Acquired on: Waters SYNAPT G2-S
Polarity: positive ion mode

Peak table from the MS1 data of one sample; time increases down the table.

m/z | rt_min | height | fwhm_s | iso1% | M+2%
609.373 | 11.64 | 2.5e3 | 6 | 87 | -
629.533 | 11.64 | 1.6e3 | 6 | - | -
447.333 | 11.64 | 1.3e3 | 25 | - | -
215.126 | 11.64 | 1.1e3 | 17 | - | -
467.249 | 11.66 | 4.4e3 | 5 | - | -
587.363 | 11.66 | 3.3e3 | 5 | 60 | -
556.453 | 11.66 | 3.3e3 | 5 | - | -
766.525 | 11.66 | 2.9e3 | 10 | - | -
124.965 | 11.66 | 2.2e3 | 34 | - | -
487.089 | 11.66 | 1.8e3 | 7 | - | -
341.017 | 11.66 | 1.4e3 | 4 | - | -
708.445 | 11.66 | 1.3e3 | 11 | - | -
267.205 | 11.66 | 1.2e3 | 7 | - | -
712.322 | 11.67 | 4.5e3 | 5 | 78 | -
407.249 | 11.67 | 3.7e3 | 6 | - | -
565.853 | 11.67 | 2.6e3 | 4 | 93 | -
567.828 | 11.67 | 2.2e3 | 6 | 72 | -
463.298 | 11.67 | 2.1e3 | 15 | - | -
367.258 | 11.67 | 2.1e3 | 9 | - | -
257.210 | 11.69 | 4.8e3 | 4 | - | -
543.338 | 11.69 | 4.1e3 | 5 | 52 | -
425.286 | 11.69 | 2.3e3 | 5 | - | -
545.815 | 11.69 | 2.3e3 | 7 | - | -
247.242 | 11.69 | 2.0e3 | 8 | - | -
1068.641 | 11.69 | 1.8e3 | 5 | - | -
423.198 | 11.69 | 1.2e3 | 13 | - | -
173.042 | 11.69 | 1.2e3 | 15 | - | -
589.371 | 11.69 | 1.1e3 | 5 | - | -
761.437 | 11.71 | 3.5e3 | 13 | - | -
1024.614 | 11.71 | 3.1e3 | 7 | - | -
523.802 | 11.71 | 2.9e3 | 7 | 65 | -
265.252 | 11.71 | 2.7e3 | 6 | - | -
707.440 | 11.71 | 2.4e3 | 21 | - | -
920.551 | 11.71 | 2.3e3 | 7 | - | -
501.789 | 11.71 | 2.1e3 | 7 | 77 | -
521.828 | 11.71 | 1.8e3 | 5 | - | -
411.282 | 11.71 | 1.1e3 | 11 | - | -
105.070 | 11.73 | 5.2e3 | 8 | - | -
796.532 | 11.73 | 4.6e3 | 5 | - | -
428.368 | 11.73 | 2.8e3 | 10 | - | -
